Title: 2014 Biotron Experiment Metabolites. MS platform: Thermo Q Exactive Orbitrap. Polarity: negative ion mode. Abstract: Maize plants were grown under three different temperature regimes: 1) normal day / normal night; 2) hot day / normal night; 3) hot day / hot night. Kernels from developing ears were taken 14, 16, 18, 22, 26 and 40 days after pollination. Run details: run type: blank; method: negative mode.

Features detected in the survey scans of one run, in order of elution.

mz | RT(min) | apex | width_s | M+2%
92.9275 | 0.39 | 2.2e4 | 11 | -
306.8982 | 0.39 | 1.5e4 | 10 | -
118.9926 | 0.40 | 3.6e4 | 18 | -
256.9546 | 0.40 | 2.2e4 | 13 | -
218.9458 | 0.41 | 1.6e5 | 35 | -
152.9585 | 0.41 | 8.8e4 | 32 | -
168.9458 | 0.41 | 2.4e4 | 36 | -
154.9465 | 0.42 | 5.8e4 | 37 | -
220.9234 | 0.43 | 3.2e4 | 35 | -
186.9391 | 0.43 | 2.3e4 | 29 | -
232.9315 | 0.43 | 1.9e4 | 5 | -
128.9472 | 0.43 | 4.1e4 | 36 | -
208.9166 | 0.43 | 3.4e4 | 32 | -
318.8294 | 0.43 | 3.3e4 | 37 | -
272.8896 | 0.43 | 3.1e4 | 32 | -
524.8471 | 0.43 | 1.7e4 | 13 | -
284.8680 | 0.43 | 1.5e4 | 12 | -
222.9473 | 0.44 | 2.9e4 | 34 | -
302.8984 | 0.44 | 2.1e4 | 3 | -
396.8812 | 0.45 | 2.7e4 | 30 | -
332.9154 | 0.45 | 1.5e4 | 22 | -
234.9117 | 0.46 | 3.4e4 | 36 | -
112.9723 | 0.46 | 3.1e4 | 8 | -
200.9403 | 0.46 | 2.1e4 | 26 | -
384.8837 | 0.46 | 1.9e4 | 14 | -
444.8889 | 0.46 | 1.8e4 | 25 | -
178.9576 | 0.47 | 7.4e4 | 34 | -
332.8952 | 0.47 | 2.2e4 | 6 | -
234.3691 | 0.47 | 2.1e4 | 2 | -
372.9013 | 0.47 | 4.8e4 | 33 | -
300.9021 | 0.47 | 4.7e4 | 32 | -
320.9240 | 0.47 | 2.3e4 | 23 | -
202.9410 | 0.48 | 3.4e4 | 35 | -
392.8742 | 0.48 | 2.2e4 | 4 | -
285.9083 | 0.48 | 1.6e4 | 4 | -
300.9318 | 0.48 | 2.4e4 | 29 | -
186.9171 | 0.48 | 1.8e4 | 11 | -
244.8972 | 0.48 | 1.5e4 | 7 | -
89.9908 | 0.49 | 1.5e5 | 34 | -
118.9515 | 0.49 | 1.6e4 | 10 | -
146.9610 | 0.50 | 1.8e5 | 13 | -
172.9403 | 0.50 | 6.9e4 | 36 | -
89.0094 | 0.50 | 2.4e4 | 12 | -
113.0167 | 0.50 | 2.5e4 | 28 | -
262.8920 | 0.50 | 2.4e4 | 29 | -
240.9282 | 0.51 | 1.3e5 | 36 | -
112.9822 | 0.51 | 4.2e4 | 6 | -
88.9659 | 0.51 | 1.8e4 | 5 | -
312.8949 | 0.51 | 1.7e4 | 12 | -
88.9968 | 0.51 | 3.2e4 | 12 | -
254.8847 | 0.52 | 4.0e4 | 36 | -
126.9516 | 0.52 | 1.7e4 | 6 | -
306.9258 | 0.53 | 1.2e5 | 34 | -
244.9291 | 0.53 | 2.1e4 | 22 | -
204.9017 | 0.54 | 4.0e4 | 36 | -
254.9408 | 0.54 | 1.6e4 | 3 | -
189.8889 | 0.54 | 1.8e4 | 6 | -
228.9401 | 0.54 | 1.6e4 | 12 | -
155.9775 | 0.54 | 1.5e4 | 2 | -
186.9647 | 0.55 | 6.2e4 | 33 | -
118.9926 | 0.55 | 3.2e4 | 6 | -
114.9897 | 0.56 | 6.7e4 | 36 | -
134.9934 | 0.56 | 2.4e4 | 8 | -
222.9196 | 0.57 | 4.4e4 | 36 | -
276.9338 | 0.57 | 2.6e4 | 12 | -
266.9050 | 0.57 | 2.5e4 | 25 | -
160.9124 | 0.57 | 2.1e4 | 10 | -
470.8855 | 0.57 | 1.5e4 | 11 | -
262.9353 | 0.57 | 8.1e4 | 34 | -
118.9926 | 0.57 | 3.3e4 | 10 | -
216.9291 | 0.57 | 3.0e4 | 36 | -
246.9705 | 0.57 | 1.6e4 | 7 | -
196.9205 | 0.58 | 1.2e5 | 33 | -
228.9597 | 0.58 | 8.8e4 | 33 | -
178.9831 | 0.58 | 4.0e4 | 38 | -
184.9156 | 0.58 | 3.3e4 | 25 | -
370.8836 | 0.58 | 2.7e4 | 31 | -
88.9651 | 0.58 | 2.6e4 | 15 | -
302.8982 | 0.58 | 1.9e4 | 5 | -
197.9398 | 0.58 | 1.2e5 | 37 | -
171.9410 | 0.58 | 6.1e4 | 37 | -
374.9049 | 0.58 | 2.2e4 | 11 | -
244.9473 | 0.58 | 1.7e4 | 7 | -
249.9182 | 0.58 | 1.5e4 | 7 | -
306.8985 | 0.59 | 1.5e4 | 6 | -
236.9156 | 0.60 | 2.5e4 | 15 | -
514.8922 | 0.60 | 2.2e4 | 23 | -
298.9157 | 0.60 | 1.8e4 | 8 | -
286.9334 | 0.60 | 3.3e4 | 21 | -
198.8941 | 0.60 | 1.8e4 | 7 | -
264.9353 | 0.60 | 1.7e4 | 2 | -
330.8796 | 0.60 | 1.5e4 | 12 | -
90.9918 | 0.61 | 7.2e4 | 16 | -
170.9214 | 0.61 | 6.1e4 | 32 | -
284.9171 | 0.61 | 4.2e4 | 31 | -
90.9808 | 0.61 | 1.5e4 | 2 | -
256.9000 | 0.61 | 5.3e4 | 38 | -
264.9077 | 0.61 | 2.9e4 | 32 | -
322.8715 | 0.61 | 2.0e4 | 8 | -
88.9967 | 0.62 | 3.6e4 | 8 | -
